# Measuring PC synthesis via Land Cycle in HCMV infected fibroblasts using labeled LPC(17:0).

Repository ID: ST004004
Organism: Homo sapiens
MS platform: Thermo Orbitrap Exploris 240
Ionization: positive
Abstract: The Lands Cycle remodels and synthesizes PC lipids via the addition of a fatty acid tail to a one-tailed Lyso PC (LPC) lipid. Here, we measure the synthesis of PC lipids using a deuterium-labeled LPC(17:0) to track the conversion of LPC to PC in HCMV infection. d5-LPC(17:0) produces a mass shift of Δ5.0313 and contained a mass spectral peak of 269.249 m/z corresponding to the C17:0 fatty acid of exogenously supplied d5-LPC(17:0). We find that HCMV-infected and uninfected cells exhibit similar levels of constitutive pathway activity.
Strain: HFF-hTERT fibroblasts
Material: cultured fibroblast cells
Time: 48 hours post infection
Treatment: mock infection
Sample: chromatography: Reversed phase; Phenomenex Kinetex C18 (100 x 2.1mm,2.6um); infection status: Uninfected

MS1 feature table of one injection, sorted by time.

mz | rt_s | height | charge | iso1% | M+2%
828.8091 | 1316 | 5.3e4 | - | - | -
719.8535 | 1316 | 5.2e4 | - | - | -
226.9515 | 1317 | 3.4e5 | - | - | -
430.9139 | 1317 | 3.2e5 | 1 | 10 | -
838.8375 | 1317 | 1.2e5 | - | - | -
362.9263 | 1317 | 1.1e5 | - | - | -
760.8217 | 1317 | 6.6e4 | - | - | -
608.8771 | 1317 | 5.7e4 | - | - | -
624.8474 | 1317 | 5.4e4 | - | - | -
906.8244 | 1317 | 5.0e4 | - | - | -
566.8888 | 1318 | 1.9e5 | - | - | -
702.8634 | 1318 | 1.9e5 | 1 | 11 | -
429.2402 | 1318 | 1.3e5 | 1 | 28 | -
770.8506 | 1318 | 1.3e5 | 1 | 14 | -
692.8345 | 1318 | 7.3e4 | - | - | -
420.8850 | 1318 | 7.2e4 | - | - | -
556.8598 | 1318 | 6.5e4 | - | - | -
696.8466 | 1318 | 5.3e4 | - | - | -
498.9014 | 1318 | 1.8e5 | - | - | -
634.8762 | 1318 | 1.4e5 | - | - | -
242.9254 | 1321 | 5.2e4 | - | - | -
446.8877 | 1322 | 5.1e4 | - | - | -
513.8429 | 1337 | 1.1e5 | - | - | -
513.8430 | 1344 | 1.2e5 | - | - | -
471.7959 | 1348 | 5.2e5 | - | - | -
511.8476 | 1348 | 3.2e5 | - | - | -
470.8118 | 1348 | 1.9e5 | - | - | -
918.3285 | 1366 | 5.0e4 | 2 | 66 | -
214.9176 | 1407 | 7.1e4 | - | - | -
282.9049 | 1417 | 7.0e4 | - | - | -
288.9219 | 1429 | 1.2e5 | - | - | -
350.8924 | 1429 | 7.0e4 | - | - | -
282.9049 | 1452 | 5.4e4 | - | - | -
209.1172 | 1576 | 9.1e4 | - | - | -
274.2740 | 1588 | 1.3e5 | 1 | 18 | -
484.2691 | 1590 | 3.2e5 | 1 | 28 | -
469.2195 | 1590 | 6.3e4 | - | - | -
295.1902 | 1591 | 5.2e4 | - | - | -
363.1566 | 1593 | 7.8e4 | - | - | -
302.3052 | 1593 | 7.6e4 | - | - | -
210.1205 | 1593 | 6.1e4 | - | - | -
660.3527 | 1593 | 6.0e4 | - | - | -
720.4099 | 1594 | 8.0e4 | - | - | -
277.1797 | 1594 | 8.0e4 | - | - | -
660.4888 | 1595 | 1.1e5 | - | - | -
221.1172 | 1595 | 9.4e4 | - | - | -
725.3653 | 1595 | 8.8e4 | - | - | -
448.2693 | 1595 | 7.4e4 | - | - | -
558.4209 | 1595 | 6.3e4 | - | - | -
760.4620 | 1595 | 5.3e4 | - | - | -
502.3526 | 1596 | 8.8e4 | - | - | -
527.3195 | 1596 | 7.6e4 | - | - | -
848.5140 | 1596 | 6.2e4 | 1 | 65 | -
514.3948 | 1596 | 6.0e4 | - | - | -
675.5076 | 1596 | 5.4e4 | - | - | -
602.4471 | 1596 | 5.2e4 | - | - | -
418.2587 | 1596 | 3.7e5 | 1 | 27 | -
423.2142 | 1596 | 2.4e5 | 1 | 31 | -
484.3843 | 1596 | 9.9e4 | 1 | 39 | -
309.2059 | 1596 | 8.5e4 | - | - | -
704.5148 | 1596 | 7.2e4 | 1 | 45 | -
550.3525 | 1596 | 7.0e4 | - | - | -
562.4097 | 1596 | 6.8e4 | - | - | -
892.5400 | 1596 | 6.0e4 | - | - | -
573.4399 | 1596 | 5.9e4 | - | - | -
223.0636 | 1596 | 5.7e4 | - | - | -
478.3162 | 1597 | 3.7e5 | 1 | 30 | -
209.1172 | 1597 | 3.4e5 | - | - | -
466.2587 | 1597 | 2.4e5 | 1 | 31 | -
616.4626 | 1597 | 1.5e5 | 1 | 34 | -
528.4104 | 1597 | 1.4e5 | 1 | 33 | -
399.2505 | 1597 | 1.3e5 | - | - | -
453.2247 | 1597 | 8.0e4 | - | - | -
610.4098 | 1597 | 7.3e4 | - | - | -
396.3320 | 1597 | 6.9e4 | - | - | -
299.0616 | 1597 | 6.5e4 | - | - | -
483.2716 | 1598 | 2.1e5 | - | - | -
371.1626 | 1598 | 7.4e4 | - | - | -
639.3970 | 1598 | 5.9e4 | 2 | 69 | -
526.3161 | 1599 | 2.0e5 | - | - | -
572.4365 | 1599 | 1.8e5 | - | - | -
630.4783 | 1599 | 1.5e5 | 1 | 48 | -
531.2716 | 1599 | 1.1e5 | 1 | 34 | -
643.3455 | 1599 | 5.7e4 | - | - | -
327.0780 | 1599 | 5.6e4 | - | - | -
595.3712 | 1599 | 5.2e4 | - | - | -
471.2140 | 1600 | 1.5e5 | - | - | -
251.1641 | 1600 | 8.3e4 | - | - | -
672.4103 | 1600 | 5.4e4 | - | - | -
385.1783 | 1600 | 5.2e4 | - | - | -
804.4884 | 1600 | 5.1e4 | - | - | -
330.3365 | 1600 | 7.0e4 | - | - | -
702.3992 | 1601 | 1.2e5 | 1 | 63 | -
674.5043 | 1601 | 1.1e5 | - | - | -
574.3159 | 1601 | 8.7e4 | - | - | -
718.5304 | 1601 | 7.9e4 | - | - | -
762.4565 | 1601 | 7.4e4 | - | - | -
543.4295 | 1601 | 6.9e4 | - | - | -
688.5197 | 1601 | 5.3e4 | 1 | 38 | -
586.4522 | 1602 | 1.8e5 | 1 | 34 | -
642.3421 | 1602 | 1.2e5 | - | - | -
335.2791 | 1602 | 6.8e4 | - | - | -
258.2700 | 1602 | 6.7e4 | - | - | -
996.6028 | 1602 | 5.8e4 | 1 | 58 | -
403.2326 | 1603 | 1.1e5 | - | - | -
440.3581 | 1603 | 1.0e5 | - | - | -
454.3737 | 1603 | 8.7e4 | 1 | 35 | -
504.3529 | 1603 | 7.3e4 | - | - | -
767.4119 | 1603 | 6.1e4 | - | - | -
707.3547 | 1603 | 6.1e4 | 1 | 47 | -
542.4261 | 1604 | 1.6e5 | - | - | -
498.3999 | 1604 | 1.4e5 | - | - | -
600.4678 | 1604 | 1.0e5 | - | - | -
556.4416 | 1604 | 9.2e4 | - | - | -
908.5503 | 1604 | 7.4e4 | 1 | 69 | -
644.4940 | 1604 | 7.3e4 | 1 | 29 | -
414.2638 | 1604 | 6.9e4 | - | - | -
590.4259 | 1604 | 6.1e4 | - | - | -
952.5766 | 1604 | 5.7e4 | 1 | 83 | -
658.5095 | 1605 | 9.5e4 | - | - | -
490.3161 | 1605 | 5.9e4 | - | - | -
624.2357 | 1605 | 1.3e5 | - | - | -
571.4607 | 1605 | 5.5e4 | - | - | -
425.2145 | 1606 | 1.0e5 | 1 | 33 | -
864.5242 | 1606 | 7.2e4 | 1 | 55 | -
702.5354 | 1606 | 6.9e4 | 1 | 50 | -
475.2970 | 1607 | 2.0e5 | 1 | 39 | -
519.2608 | 1607 | 9.1e4 | - | - | -
410.3476 | 1607 | 8.7e4 | - | - | -
512.4155 | 1607 | 8.0e4 | - | - | -
358.3679 | 1608 | 1.4e5 | 1 | 28 | -
614.4833 | 1608 | 1.2e5 | 1 | 36 | -
492.3236 | 1608 | 1.2e5 | - | - | -
497.2789 | 1608 | 1.1e5 | 1 | 37 | -
258.2700 | 1608 | 1.1e5 | - | - | -
251.0467 | 1608 | 1.1e5 | - | - | -
349.2947 | 1608 | 7.1e4 | - | - | -
671.5315 | 1608 | 6.2e4 | - | - | -
576.4173 | 1608 | 5.3e4 | - | - | -
776.4721 | 1608 | 5.0e4 | - | - | -
419.2346 | 1609 | 5.7e4 | - | - | -
363.1719 | 1609 | 5.7e4 | - | - | -
468.3893 | 1609 | 5.6e4 | - | - | -
374.3628 | 1609 | 5.2e4 | - | - | -
500.3944 | 1610 | 2.8e5 | 1 | 30 | -
570.4572 | 1610 | 1.7e5 | - | - | -
584.4729 | 1610 | 1.2e5 | - | - | -
371.1011 | 1610 | 7.1e4 | - | - | -
672.5252 | 1610 | 7.6e4 | - | - | -
430.3889 | 1610 | 6.9e4 | - | - | -
424.3633 | 1610 | 5.1e4 | - | - | -
526.4311 | 1611 | 1.6e5 | 1 | 34 | -
438.3788 | 1611 | 1.1e5 | - | - | -
628.4989 | 1611 | 1.0e5 | 1 | 45 | -
482.4050 | 1612 | 1.5e5 | - | - | -
228.2321 | 1613 | 6.5e4 | - | - | -
251.1641 | 1614 | 8.1e4 | - | - | -
396.3472 | 1614 | 6.2e4 | - | - | -
394.3526 | 1614 | 5.6e4 | - | - | -
761.2178 | 1615 | 1.1e5 | - | - | -
420.3319 | 1615 | 7.3e4 | - | - | -
622.5148 | 1616 | 1.2e5 | 1 | 35 | -
540.4467 | 1616 | 1.2e5 | - | - | -
452.3944 | 1616 | 8.8e4 | 1 | 36 | -
464.2641 | 1616 | 7.0e4 | - | - | -
377.2152 | 1617 | 1.1e5 | - | - | -
372.3472 | 1617 | 5.3e4 | - | - | -
626.2328 | 1617 | 5.0e4 | - | - | -
258.2701 | 1618 | 2.1e5 | - | - | -
399.3661 | 1618 | 1.2e5 | - | - | -
355.0698 | 1618 | 5.7e4 | - | - | -
331.2842 | 1618 | 5.5e4 | - | - | -
511.5195 | 1619 | 1.4e5 | - | - | -
496.4206 | 1619 | 1.1e5 | 1 | 30 | -
279.2487 | 1619 | 9.7e4 | - | - | -
354.2695 | 1619 | 5.1e4 | - | - | -
420.3447 | 1619 | 1.1e5 | - | - | -
628.1944 | 1619 | 5.4e4 | 1 | 48 | -
359.2046 | 1620 | 1.3e5 | - | - | -
278.2453 | 1621 | 5.6e5 | - | - | -
313.2736 | 1621 | 1.3e5 | 1 | 26 | -
490.2279 | 1621 | 8.7e4 | - | - | -
398.3629 | 1622 | 4.5e5 | - | - | -
353.2661 | 1622 | 2.5e5 | - | - | -
380.3523 | 1622 | 1.3e5 | 1 | 26 | -
539.5509 | 1622 | 9.1e4 | 1 | 35 | -
257.2607 | 1622 | 6.9e4 | - | - | -
422.2173 | 1623 | 6.8e4 | - | - | -
489.4152 | 1623 | 5.6e4 | - | - | -
382.1706 | 1623 | 5.5e4 | - | - | -
377.1958 | 1623 | 5.4e4 | - | - | -
286.3014 | 1626 | 2.0e5 | - | - | -
282.2790 | 1626 | 1.1e5 | - | - | -
568.3630 | 1626 | 7.4e4 | - | - | -
270.2790 | 1626 | 7.0e4 | - | - | -
395.2257 | 1627 | 1.1e5 | - | - | -
400.1811 | 1628 | 1.1e5 | - | - | -
702.2129 | 1628 | 9.5e4 | 1 | 67 | 42
404.2068 | 1631 | 1.2e5 | - | - | -
437.2727 | 1631 | 1.0e5 | - | - | -
